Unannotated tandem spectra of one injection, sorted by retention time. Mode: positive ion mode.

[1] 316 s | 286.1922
186.0587 / 1000; 175.0648 / 769; 188.0710 / 284; 147.0719 / 253; 216.1013 / 226; 184.0771 / 216; 187.0652 / 174; 117.0571 / 158; 206.0627 / 158; 243.0863 / 153; 284.2086 / 147; 198.0889 / 142; 201.0697 / 142; 202.0834 / 142

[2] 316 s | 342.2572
172.0802 / 1000; 159.0713 / 897; 340.2414 / 526; 131.0012 / 495; 228.1316 / 474; 145.0535 / 412; 158.0617 / 381; 259.1808 / 371; 200.1055 / 361; 160.0877 / 350; 196.0754 / 340; 162.0518 / 330; 212.0999 / 330; 175.0563 / 320

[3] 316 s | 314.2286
175.0622 / 1000; 312.2382 / 719; 186.0579 / 589; 188.0760 / 432; 245.1108 / 400; 263.1140 / 362; 172.0821 / 297; 159.0678 / 254; 203.0618 / 211; 209.0899 / 195; 162.0536 / 189; 228.0891 / 189; 133.0594 / 178; 160.0760 / 178

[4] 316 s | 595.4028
509.2650 / 1000; 197.1391 / 840; 552.1064 / 700; 199.0950 / 600; 361.2067 / 460; 326.2475 / 420

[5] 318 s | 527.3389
381.2652 / 1000; 211.1333 / 769; 357.1926 / 686; 382.2700 / 137; 358.1929 / 96; 169.0498 / 87; 212.1381 / 71; 187.0620 / 67; 221.1085 / 21; 245.1112 / 21; 193.1234 / 20

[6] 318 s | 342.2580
172.0783 / 1000; 159.0704 / 890; 162.0564 / 669; 324.2334 / 518; 186.0954 / 412; 175.0668 / 331; 200.1068 / 327; 160.0755 / 320; 228.1401 / 243; 254.1624 / 210; 146.0589 / 187; 158.0642 / 184; 212.1119 / 184; 176.0715 / 176

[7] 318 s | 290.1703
288.2016 / 1000; 175.0620 / 494; 176.0733 / 113; 187.0593 / 91; 271.1968 / 72; 147.0721 / 59; 159.0714 / 59; 245.1059 / 55; 254.1929 / 55; 148.0688 / 53; 174.0568 / 53; 160.0917 / 47; 177.0966 / 47; 182.1056 / 45

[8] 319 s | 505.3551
153.1301 / 1000; 171.1417 / 318; 135.1200 / 301; 154.1364 / 66; 111.1196 / 56; 97.0675 / 48; 93.0720 / 46; 136.1285 / 43; 172.1408 / 35; 163.1455 / 30; 99.0882 / 24; 110.1083 / 23; 181.1692 / 22; 83.0877 / 21

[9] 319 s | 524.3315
381.2654 / 1000; 357.1937 / 746; 211.1341 / 430; 153.1307 / 347; 169.0466 / 130; 358.1967 / 85; 154.1276 / 76; 187.0611 / 70; 382.2644 / 65; 171.1445 / 59; 331.1512 / 54; 392.1550 / 48; 289.1195 / 47; 374.2372 / 44

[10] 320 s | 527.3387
381.2650 / 1000; 211.1324 / 655; 357.1936 / 483; 382.2681 / 106; 358.1917 / 78; 187.0684 / 71; 212.1357 / 69; 159.0008 / 50; 509.3117 / 49; 169.0495 / 44; 183.1012 / 40; 383.2609 / 38; 286.1896 / 37; 245.1083 / 27

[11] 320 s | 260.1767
175.0676 / 1000; 147.0643 / 548; 188.0783 / 482; 189.0758 / 373; 177.0657 / 235; 258.1614 / 229; 186.0542 / 217; 146.0690 / 205; 176.0577 / 169; 219.1294 / 169; 133.0521 / 151; 159.0651 / 145; 179.0305 / 145; 172.0798 / 132

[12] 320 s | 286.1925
186.0580 / 1000; 175.0647 / 746; 202.0926 / 467; 188.0761 / 396; 159.0696 / 338; 189.0874 / 237; 172.0798 / 217; 174.0609 / 204; 176.0610 / 162; 147.0720 / 150; 184.0808 / 150; 201.0879 / 146; 200.0900 / 142; 146.0502 / 133

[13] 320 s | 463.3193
337.1627 / 1000; 134.0688 / 608; 215.0906 / 588; 419.1775 / 470; 448.3007 / 392

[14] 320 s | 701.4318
409.2980 / 1000; 315.1050 / 664; 410.2962 / 351; 503.2499 / 252; 531.2750 / 195; 169.0552 / 164; 555.3257 / 153; 556.3590 / 134; 194.1167 / 115; 239.1667 / 115; 191.0912 / 107; 288.1881 / 103; 385.2303 / 103; 543.4090 / 99

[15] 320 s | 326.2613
172.0781 / 1000; 324.2314 / 467; 183.0703 / 344; 159.0607 / 208; 165.1601 / 151; 173.0885 / 146; 196.0845 / 142; 198.1127 / 142; 120.0485 / 137; 296.2078 / 137; 261.1920 / 123; 190.0265 / 113; 148.0632 / 90; 185.0812 / 85

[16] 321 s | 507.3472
153.1297 / 1000; 135.1179 / 384; 171.1413 / 308; 154.1305 / 194; 259.1254 / 93; 97.0644 / 78; 415.1804 / 69; 421.2225 / 69; 93.0706 / 67; 129.0606 / 67; 229.0240 / 65; 260.1731 / 60; 344.2438 / 58; 378.2433 / 56

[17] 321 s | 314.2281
175.0647 / 1000; 312.2310 / 779; 186.0526 / 710; 170.0954 / 550; 188.0698 / 488; 245.1115 / 466; 159.0708 / 435; 184.0679 / 405; 185.0854 / 351; 200.0874 / 305; 219.7432 / 298; 176.0710 / 290; 144.0496 / 282; 246.0573 / 282

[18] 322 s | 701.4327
409.2932 / 1000; 315.1085 / 516; 555.3560 / 230; 410.3044 / 180; 211.1298 / 173; 503.2413 / 167; 169.0491 / 164; 333.1218 / 126; 316.1157 / 104; 334.1234 / 104; 556.3459 / 101; 523.1676 / 99; 412.2491 / 68; 239.1706 / 63

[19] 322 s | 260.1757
175.0681 / 1000; 147.0750 / 182; 186.0609 / 173; 196.0930 / 156; 242.1526 / 134; 188.0628 / 126; 176.0742 / 108; 245.1376 / 108; 225.0758 / 91; 222.0829 / 87; 159.0648 / 82

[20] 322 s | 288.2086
186.0566 / 1000; 175.0669 / 992; 286.1818 / 793; 187.0588 / 332; 146.0652 / 242; 159.0692 / 219; 147.0689 / 211; 200.0763 / 184; 188.0646 / 172; 189.0839 / 156; 176.0742 / 152; 279.2010 / 152; 128.0629 / 141; 105.0572 / 121

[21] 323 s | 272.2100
270.1867 / 1000; 172.0747 / 984; 185.0850 / 647; 184.0825 / 557; 198.0928 / 295; 159.0683 / 279; 147.0794 / 213; 173.0759 / 197; 175.0678 / 188; 214.1283 / 172

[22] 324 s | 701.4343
409.2933 / 1000; 315.1095 / 809; 555.3532 / 354; 333.1242 / 301; 503.2433 / 260; 410.2983 / 254; 211.1333 / 195; 316.1129 / 152; 239.1646 / 110; 556.3581 / 86; 357.2043 / 78; 411.2973 / 74; 169.0503 / 70; 504.2497 / 66

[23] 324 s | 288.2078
186.0573 / 1000; 286.1838 / 763; 175.0654 / 450; 188.0682 / 290; 147.0731 / 195; 187.0603 / 107; 202.0868 / 93; 174.0547 / 90; 176.0718 / 88; 160.0712 / 85; 200.0672 / 82; 200.1303 / 73; 185.0849 / 68; 189.0868 / 68

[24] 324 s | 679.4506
199.1720 / 1000; 181.1618 / 973; 153.1317 / 775; 171.1391 / 627; 163.1494 / 398; 135.1179 / 273; 182.1649 / 233; 275.1151 / 225; 154.1327 / 150; 189.1503 / 146; 171.0713 / 144; 293.1260 / 143; 201.0797 / 132; 129.0529 / 124

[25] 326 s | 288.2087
286.1835 / 1000; 186.0619 / 899; 175.0651 / 717; 202.0912 / 293; 187.0580 / 283; 188.0749 / 263; 174.0577 / 242; 189.0861 / 232; 176.0696 / 177; 162.0607 / 167; 147.0664 / 146; 185.0842 / 146; 171.0683 / 136; 169.1063 / 131

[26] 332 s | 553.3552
357.1917 / 1000; 211.1317 / 562; 169.0512 / 328; 407.2787 / 288; 187.0613 / 230; 239.1719 / 182; 385.2175 / 161; 359.2097 / 139; 383.2143 / 135; 409.2984 / 128; 493.0531 / 128; 209.1207 / 124; 286.1887 / 124; 358.1955 / 120

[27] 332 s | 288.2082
286.1821 / 1000; 175.0647 / 379; 186.0559 / 339; 147.0724 / 197; 200.0762 / 194; 188.0734 / 162; 189.0654 / 134; 187.0587 / 125; 183.0697 / 88; 172.0827 / 77; 130.0687 / 74; 254.1514 / 66; 146.0851 / 63; 160.0228 / 63

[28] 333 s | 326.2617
172.0799 / 1000; 185.0874 / 915; 159.0719 / 698; 187.0899 / 472; 184.0759 / 396; 324.2234 / 340; 169.0821 / 330; 196.1196 / 330; 200.1032 / 330; 168.0846 / 283; 173.0506 / 283; 140.9901 / 274; 128.0556 / 264; 190.0259 / 255

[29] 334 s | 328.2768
326.2507 / 1000; 159.0696 / 521; 172.0765 / 503; 184.0790 / 374; 185.0829 / 174; 186.0925 / 153; 182.1042 / 105; 173.0789 / 97; 170.0983 / 82; 230.1523 / 82; 255.1267 / 82; 149.1344 / 79; 199.1656 / 79; 200.1203 / 79

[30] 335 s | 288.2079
175.0673 / 1000; 286.1819 / 769; 187.0555 / 342; 186.0584 / 292; 200.0662 / 258; 217.1036 / 123; 198.0965 / 119; 188.0753 / 112; 189.0740 / 112; 147.0739 / 77; 176.0648 / 77; 249.1749 / 77; 184.0707 / 73

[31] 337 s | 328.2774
326.2491 / 1000; 172.0777 / 662; 159.0712 / 384; 235.1017 / 245; 173.0801 / 232; 186.0886 / 186; 185.0830 / 164; 214.1184 / 164; 109.0868 / 160; 191.0639 / 160; 207.0514 / 156; 160.0752 / 143; 312.1928 / 131; 256.1773 / 122

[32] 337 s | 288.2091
175.0639 / 1000; 186.0571 / 826; 286.1833 / 433; 174.0581 / 403; 200.0816 / 244; 213.1867 / 219; 202.0916 / 194; 188.0711 / 174; 147.0693 / 169; 151.0638 / 144; 146.0604 / 134; 176.0680 / 129; 190.0871 / 129; 183.0695 / 124

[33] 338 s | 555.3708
357.1972 / 1000; 553.3390 / 922; 409.3006 / 756; 407.2794 / 741; 211.1335 / 587; 385.2235 / 262; 169.0519 / 247; 408.2763 / 238; 410.3025 / 178; 428.4282 / 160; 383.2260 / 133; 358.2068 / 121; 88.9853 / 108; 270.1893 / 108

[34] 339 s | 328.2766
326.2497 / 1000; 172.0772 / 228; 185.0837 / 184; 184.0787 / 117; 159.0680 / 107; 263.1215 / 69; 326.3853 / 58; 173.0759 / 50; 74.9683 / 47; 87.0953 / 47; 168.0808 / 47; 187.0984 / 45; 245.1019 / 43; 198.0985 / 39

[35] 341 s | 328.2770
159.0714 / 1000; 326.2498 / 958; 172.0786 / 518; 184.0778 / 432; 185.0849 / 310; 186.0906 / 297; 160.0718 / 219; 256.1695 / 113; 173.0818 / 112; 326.3839 / 103; 272.2678 / 61; 288.1873 / 58; 236.0806 / 55; 189.0956 / 49

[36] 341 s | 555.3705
409.2954 / 1000; 357.1897 / 537; 211.1271 / 402; 385.2235 / 233; 407.2819 / 184; 553.3301 / 182; 410.2951 / 163; 239.1671 / 124; 383.2223 / 106; 386.2251 / 106; 187.0617 / 82; 204.9657 / 80; 237.1396 / 76; 169.0558 / 67

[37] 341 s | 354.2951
352.2682 / 1000; 172.0780 / 940; 159.0680 / 742; 186.0923 / 569; 161.0791 / 302; 240.1568 / 302; 273.1099 / 267; 173.0758 / 216; 312.2348 / 216; 238.1222 / 164

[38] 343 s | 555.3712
409.2943 / 1000; 357.1901 / 712; 211.1305 / 552; 410.3012 / 285; 385.2205 / 283; 187.0617 / 253; 212.1376 / 181; 169.0506 / 151; 239.1676 / 128; 313.1006 / 105; 553.3436 / 100; 451.2393 / 96; 358.1897 / 87; 386.2228 / 66

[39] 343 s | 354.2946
159.0719 / 1000; 172.0768 / 720; 352.2696 / 344; 173.0874 / 304; 214.1160 / 264; 144.0877 / 256; 186.1012 / 248; 256.1782 / 232; 161.0731 / 216; 185.0852 / 208; 313.2760 / 208; 228.1371 / 192; 184.0806 / 184; 187.1026 / 168

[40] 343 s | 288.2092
286.1838 / 1000; 175.0696 / 570; 186.0601 / 522; 188.0724 / 517; 147.0688 / 241; 176.0891 / 241; 116.0523 / 188; 281.3464 / 164; 214.0912 / 145; 159.0730 / 140; 179.1241 / 140; 130.0690 / 135; 118.0661 / 126; 189.0696 / 126

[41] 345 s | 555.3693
357.1954 / 1000; 409.2964 / 665; 211.1386 / 346; 239.1674 / 323; 385.2212 / 262; 410.2953 / 112; 358.1959 / 103; 384.9548 / 90; 169.0494 / 82; 254.9046 / 80; 159.0811 / 77; 270.2002 / 71; 483.3080 / 71; 226.1294 / 69

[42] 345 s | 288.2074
286.1813 / 1000; 175.0704 / 533; 186.0579 / 201; 188.0679 / 166; 201.0776 / 166; 116.0524 / 149; 147.0792 / 144; 172.0833 / 144; 159.1052 / 127; 189.0809 / 127; 224.1113 / 127; 204.0637 / 122; 214.0820 / 122; 160.0796 / 118

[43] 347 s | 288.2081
175.0661 / 1000; 176.0677 / 657; 186.0552 / 523; 202.0927 / 459; 286.1869 / 407; 147.0721 / 308; 159.0733 / 273; 188.0775 / 273; 119.0728 / 174; 190.0793 / 169; 120.0416 / 151; 172.0768 / 145; 171.0695 / 140; 187.0594 / 140

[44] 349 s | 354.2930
172.0776 / 1000; 159.0699 / 956; 186.0946 / 459; 173.0893 / 435; 352.2650 / 234; 160.0715 / 196; 312.2501 / 186; 200.1036 / 177; 298.2185 / 163; 253.1062 / 153; 214.1378 / 139; 162.0372 / 129; 199.0859 / 124; 228.1415 / 115

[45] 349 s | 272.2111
272.2094 / 1000; 184.0829 / 295; 173.0760 / 216; 159.0656 / 209; 270.1894 / 201; 186.0925 / 169; 172.0882 / 126; 198.0888 / 112; 270.3153 / 101; 174.0838 / 97; 147.0641 / 86; 175.0620 / 79; 185.0798 / 58

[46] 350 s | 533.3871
153.1286 / 1000; 163.1498 / 888; 181.1601 / 663; 135.1197 / 521; 171.1399 / 456; 199.1726 / 247; 182.1622 / 189; 121.1043 / 124; 111.0836 / 112; 154.1310 / 102; 172.1381 / 102; 125.0968 / 94; 200.1715 / 65; 97.1057 / 54

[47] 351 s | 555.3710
409.2934 / 1000; 211.1324 / 747; 357.1887 / 737; 385.2176 / 293; 410.2916 / 232; 239.1683 / 136; 187.0597 / 90; 358.1944 / 77; 169.0441 / 75; 242.1518 / 51; 386.2272 / 48; 408.9959 / 44; 255.1273 / 43; 193.1134 / 42

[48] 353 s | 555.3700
409.2873 / 1000; 357.1949 / 634; 211.1293 / 608; 410.2980 / 500; 169.0486 / 211; 239.1638 / 211; 413.4138 / 159; 385.2232 / 151; 212.1362 / 147; 214.0904 / 142; 313.1057 / 138; 443.2784 / 134; 513.2554 / 134; 109.1068 / 125

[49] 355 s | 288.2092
286.1833 / 1000; 186.0650 / 438; 175.0586 / 326; 184.0806 / 326; 176.0761 / 273; 146.0609 / 251; 130.0689 / 193; 160.0876 / 193; 144.0418 / 160; 212.1099 / 150; 200.0765 / 134; 174.0502 / 128; 188.0804 / 128; 162.0616 / 112

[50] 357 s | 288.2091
286.1853 / 1000; 175.0618 / 787; 186.0579 / 521; 188.0804 / 457; 187.0589 / 266; 172.0794 / 255; 159.0612 / 207; 198.0956 / 207; 176.0644 / 192; 264.1566 / 186; 94.0645 / 165; 177.0653 / 165; 202.1012 / 165; 200.0764 / 160

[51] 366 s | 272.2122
159.0676 / 1000; 270.1852 / 961; 258.1914 / 922; 184.0784 / 825; 259.1962 / 767; 172.0812 / 583; 185.0688 / 466; 166.0619 / 350; 160.0791 / 291; 173.0840 / 291; 189.0779 / 282; 175.0604 / 262; 180.0805 / 253; 198.1063 / 233

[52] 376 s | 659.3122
592.1845 / 1000; 271.1538 / 770; 144.1027 / 744; 243.0857 / 693; 337.9793 / 667; 583.2369 / 667; 562.4579 / 641; 392.1789 / 615; 169.0986 / 513; 377.2261 / 487

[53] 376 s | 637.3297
581.2468 / 1000; 337.0299 / 684; 393.0876 / 408; 525.1857 / 405; 582.2526 / 207; 469.1197 / 157; 583.2447 / 97; 239.0510 / 84; 394.1008 / 75; 413.0344 / 72; 133.1068 / 69; 147.1167 / 67; 338.0404 / 62; 537.8343 / 62

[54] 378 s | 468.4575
368.3545 / 1000; 311.2978 / 466; 312.3067 / 177; 369.3593 / 82; 85.0681 / 80; 104.0991 / 65; 385.1801 / 63; 450.2597 / 60; 128.1136 / 58; 329.3341 / 58; 123.1232 / 52; 328.3349 / 52; 95.0875 / 48; 172.1215 / 47

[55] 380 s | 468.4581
311.2948 / 1000; 368.3517 / 687; 312.3043 / 272; 369.3609 / 208; 328.3295 / 193; 102.0925 / 172; 116.0384 / 108; 465.3291 / 102; 400.3381 / 99; 216.1008 / 94; 85.0668 / 85; 354.3332 / 76; 370.3738 / 76; 412.3963 / 73

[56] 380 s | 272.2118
270.1877 / 1000; 184.0798 / 935; 159.0699 / 870; 160.0774 / 438; 186.0866 / 343; 172.0743 / 225; 185.0852 / 213; 198.1064 / 201; 187.1022 / 183; 173.0925 / 177; 175.0668 / 142; 170.0616 / 112

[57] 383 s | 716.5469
575.5027 / 1000; 576.5081 / 257; 577.5334 / 218; 265.2560 / 178; 280.2596 / 141; 301.2141 / 116; 111.1204 / 79; 107.0858 / 77; 339.2936 / 68; 605.7893 / 68; 95.0874 / 64; 281.2713 / 57; 149.1352 / 55; 308.2975 / 55

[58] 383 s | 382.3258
173.0843 / 1000; 172.0765 / 848; 285.1978 / 412; 286.1675 / 353; 256.1780 / 306; 174.0838 / 282; 156.0802 / 247; 228.1369 / 247; 191.1437 / 224; 380.3282 / 224

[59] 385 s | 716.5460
575.5096 / 1000; 576.5085 / 337; 577.5242 / 233; 135.1163 / 212; 301.2139 / 141; 84.0939 / 114; 280.2693 / 107; 576.6597 / 107; 180.0382 / 101; 281.2502 / 83; 237.2312 / 80; 93.0719 / 74; 217.1051 / 74; 308.2932 / 74

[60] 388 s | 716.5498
575.5078 / 1000; 577.5314 / 295; 576.5137 / 230; 280.2701 / 204; 135.1191 / 187; 237.2276 / 141; 282.2783 / 83; 109.1075 / 77; 133.1186 / 69; 265.2466 / 63; 615.5266 / 63; 121.1027 / 61; 97.1035 / 59; 69.0737 / 57

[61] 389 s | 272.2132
159.0697 / 1000; 160.0800 / 655; 270.1884 / 648; 184.0829 / 628; 186.0931 / 572; 172.0801 / 345; 185.0881 / 269; 175.0670 / 241; 188.0723 / 207; 145.0539 / 166

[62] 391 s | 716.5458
575.5061 / 1000; 237.2286 / 186; 576.5112 / 148; 265.2562 / 140; 245.0983 / 90; 577.5306 / 90; 113.0982 / 84; 149.1355 / 80; 163.1429 / 76; 355.1989 / 76; 123.1200 / 74; 216.1202 / 74; 107.0887 / 72; 95.0876 / 66

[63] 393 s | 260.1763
175.0661 / 1000; 188.0751 / 410; 186.0641 / 243; 154.0788 / 208; 159.0670 / 191; 162.0523 / 173; 176.0731 / 168; 146.0598 / 162; 172.1117 / 150; 131.0659 / 145; 130.0680 / 127; 235.1301 / 127; 187.0705 / 121; 189.0836 / 116

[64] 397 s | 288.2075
286.1849 / 1000; 186.0582 / 451; 175.0657 / 326; 159.0766 / 261; 188.0698 / 242; 147.0720 / 153; 172.0876 / 144; 175.1533 / 139; 201.0602 / 139; 202.0946 / 139; 189.0816 / 130; 184.0900 / 126; 268.1705 / 126; 198.0795 / 112

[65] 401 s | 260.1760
175.0649 / 1000; 188.0728 / 682; 172.0779 / 391; 258.1847 / 382; 159.0708 / 373; 147.0686 / 318; 184.0720 / 318; 246.1071 / 300; 176.0660 / 282; 186.0805 / 273; 201.1149 / 264; 162.0617 / 227; 203.1086 / 191; 120.0415 / 182

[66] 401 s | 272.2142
270.1876 / 1000; 159.0696 / 713; 184.0813 / 692; 185.0815 / 431; 172.0795 / 250; 198.0889 / 197; 175.0609 / 165; 174.0924 / 154; 168.0786 / 144; 214.1379 / 138; 212.1649 / 122; 145.0612 / 117; 199.0950 / 101; 186.0970 / 96

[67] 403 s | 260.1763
175.0675 / 1000; 176.0678 / 610; 148.0780 / 333; 104.0532 / 325; 130.0613 / 301; 120.0480 / 268; 145.0530 / 260; 131.0810 / 244; 146.0604 / 244; 172.0790 / 211; 195.1208 / 203; 132.0461 / 179; 174.0665 / 179; 147.0745 / 171

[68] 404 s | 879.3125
471.1040 / 1000; 473.1010 / 549; 172.1188 / 391; 472.1110 / 265; 474.1049 / 132; 116.0565 / 85; 428.7967 / 72; 173.1342 / 52; 286.0298 / 52; 128.1492 / 45; 195.1920 / 43; 517.2491 / 43; 227.0689 / 42; 341.3036 / 40

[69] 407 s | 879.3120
471.1099 / 1000; 473.1062 / 410; 172.1190 / 273; 472.1104 / 188; 474.1091 / 80; 116.0564 / 67; 286.0387 / 49; 475.0998 / 32; 173.1194 / 21

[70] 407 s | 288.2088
186.0561 / 1000; 286.1842 / 886; 188.0751 / 503; 146.0648 / 338; 175.0668 / 306; 187.0617 / 293; 155.0385 / 217; 98.1005 / 198; 250.7583 / 191; 159.0646 / 185; 130.0687 / 178; 176.0662 / 172; 214.1281 / 172; 144.0798 / 166

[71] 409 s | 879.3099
471.1088 / 1000; 473.1067 / 342; 172.1180 / 236; 472.1090 / 180; 474.1117 / 95; 286.0332 / 67; 475.1031 / 65; 116.0573 / 34; 128.1488 / 32

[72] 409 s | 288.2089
186.0576 / 1000; 286.1870 / 929; 175.0659 / 578; 147.0681 / 247; 173.0761 / 201; 176.0575 / 176; 159.0715 / 155; 221.9407 / 146; 162.0697 / 134; 171.0859 / 121; 187.0701 / 109; 202.0923 / 105; 188.0777 / 100; 198.0888 / 100

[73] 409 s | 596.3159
123.1199 / 1000; 475.1166 / 853; 312.1938 / 794; 287.1931 / 765; 288.1769 / 765; 341.2576 / 736; 95.0874 / 706; 313.2084 / 647; 328.1846 / 647; 261.1711 / 588; 314.2245 / 588; 385.2173 / 588; 497.2854 / 588; 593.5828 / 588

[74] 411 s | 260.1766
175.0661 / 1000; 159.0659 / 420; 172.0792 / 216; 189.0812 / 204; 146.0619 / 159; 258.1493 / 159; 132.0536 / 148; 170.0698 / 148; 184.0629 / 148; 186.0487 / 148; 176.0676 / 142; 188.0801 / 119; 214.1280 / 119; 105.0571 / 114

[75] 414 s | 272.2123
270.1915 / 1000; 159.0731 / 948; 169.1401 / 519; 187.0936 / 519; 258.1814 / 519; 172.0827 / 467; 175.0690 / 467; 200.1032 / 415; 130.0615 / 363; 168.0806 / 324; 192.0347 / 324; 266.9298 / 312; 181.1000 / 299; 183.0784 / 299

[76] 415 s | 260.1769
175.0692 / 1000; 159.0716 / 533; 258.1869 / 500; 147.0654 / 409; 146.0690 / 357; 176.0657 / 351; 158.0621 / 331; 174.0591 / 325; 172.0801 / 247; 198.0894 / 221; 202.0929 / 195; 130.0694 / 188; 246.1232 / 149; 216.1112 / 143

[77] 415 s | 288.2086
286.1849 / 1000; 186.0588 / 378; 175.0659 / 323; 159.0716 / 273; 176.0749 / 131; 147.0672 / 129; 174.0676 / 104; 202.0913 / 100; 185.0857 / 98; 187.0610 / 98; 188.0744 / 98; 146.0613 / 70; 160.0397 / 68; 148.0712 / 64

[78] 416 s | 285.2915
175.0653 / 1000; 186.0580 / 946; 159.0707 / 233; 146.0613 / 217; 187.0607 / 171; 130.0694 / 162; 147.0723 / 158; 156.0888 / 146; 201.0702 / 146; 212.0633 / 137; 188.0717 / 121; 216.1112 / 112; 171.0697 / 100; 174.1012 / 100

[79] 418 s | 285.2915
175.0632 / 1000; 188.0763 / 397; 186.0630 / 336; 184.0719 / 179; 183.0701 / 166; 146.0654 / 157; 174.0846 / 157; 190.0790 / 148; 172.0712 / 144; 202.0903 / 135; 147.0679 / 127; 176.0744 / 105; 185.0852 / 96; 129.0749 / 92

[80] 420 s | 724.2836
683.2336 / 1000; 685.2333 / 401; 684.2407 / 342; 667.2005 / 170; 415.1110 / 114; 686.2298 / 109; 669.2080 / 77; 668.2151 / 74; 627.1762 / 73; 241.2010 / 65; 359.0544 / 58; 721.3652 / 51; 722.3628 / 48; 399.0741 / 47

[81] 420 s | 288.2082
286.1851 / 1000; 186.0611 / 687; 175.0657 / 329; 188.0782 / 260; 159.0646 / 236; 176.0730 / 230; 147.0638 / 164; 187.0646 / 143; 130.0614 / 116; 158.0612 / 114; 189.0692 / 99; 230.1146 / 99; 146.0647 / 81; 201.0802 / 81

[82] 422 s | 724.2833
683.2335 / 1000; 684.2371 / 426; 685.2327 / 377; 667.2018 / 155; 686.2371 / 139; 333.0362 / 99; 359.0452 / 80; 669.1962 / 66; 263.0906 / 53; 415.1134 / 48; 668.2164 / 42; 721.3571 / 38; 381.0746 / 38; 215.1370 / 34

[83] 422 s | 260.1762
175.0658 / 1000; 147.0700 / 723; 186.0894 / 608; 146.0608 / 284; 185.0851 / 270; 258.1726 / 263; 189.0813 / 209; 188.0717 / 203; 162.0529 / 182; 174.0586 / 142; 189.2186 / 128

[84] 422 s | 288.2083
286.1825 / 1000; 175.0654 / 867; 186.0591 / 862; 187.0606 / 295; 146.0579 / 271; 183.0638 / 262; 188.0717 / 248; 147.0679 / 229; 270.1999 / 219; 176.0714 / 200; 184.0805 / 195; 200.0744 / 176; 130.0689 / 167; 203.0903 / 162

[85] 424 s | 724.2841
683.2359 / 1000; 685.2270 / 328; 684.2400 / 258; 686.2333 / 136; 667.2048 / 106; 669.2040 / 88; 668.1943 / 83; 415.1118 / 75; 359.0466 / 67; 361.0591 / 56; 333.0346 / 54; 433.1274 / 49; 279.1173 / 47; 400.0819 / 43

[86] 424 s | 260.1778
175.0674 / 1000; 188.0728 / 460; 159.0731 / 373; 258.1570 / 228; 186.0904 / 212; 176.0674 / 151; 143.0559 / 101; 228.1071 / 95; 118.0692 / 93; 162.0561 / 90; 147.0651 / 87; 160.0707 / 87; 146.0583 / 71; 174.0578 / 69

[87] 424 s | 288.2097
286.1844 / 1000; 175.0652 / 754; 186.0586 / 717; 159.0686 / 266; 188.0695 / 155; 183.0692 / 139; 198.0937 / 124; 162.0570 / 119; 158.0688 / 115; 202.0797 / 113; 226.1186 / 113; 176.0710 / 100; 172.0760 / 93; 148.0701 / 82

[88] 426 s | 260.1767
175.0649 / 1000; 188.0692 / 302; 146.0628 / 300; 147.0682 / 295; 159.0677 / 295; 162.0588 / 244; 189.0802 / 157; 172.0873 / 111; 200.0939 / 111; 176.0650 / 101; 174.0639 / 88; 185.0846 / 74; 187.0584 / 74; 171.0603 / 72

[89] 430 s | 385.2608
273.1223 / 1000; 160.9961 / 643; 102.0146 / 302; 118.9733 / 113; 274.1220 / 90; 275.1135 / 46; 231.0998 / 44; 161.9960 / 33; 77.0180 / 29; 288.1959 / 28; 84.9861 / 27; 162.9904 / 25; 214.1452 / 20

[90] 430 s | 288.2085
286.1823 / 1000; 175.0645 / 646; 186.0595 / 465; 159.0700 / 250; 188.0714 / 241; 198.0906 / 124; 146.0596 / 117; 158.0602 / 117; 187.0619 / 107; 202.0949 / 101; 174.0624 / 90; 162.0561 / 76; 228.1446 / 73; 196.0825 / 71

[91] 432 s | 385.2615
273.1247 / 1000; 160.9984 / 677; 102.0151 / 387; 274.1287 / 113; 118.9771 / 80; 275.1206 / 76; 231.0983 / 35; 163.0002 / 22

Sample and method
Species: Pseudomonas aeruginosa
Mass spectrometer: microTOF LC
Genotype: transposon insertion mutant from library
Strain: PA14
Extract: ethyl acetate/methanol
Title: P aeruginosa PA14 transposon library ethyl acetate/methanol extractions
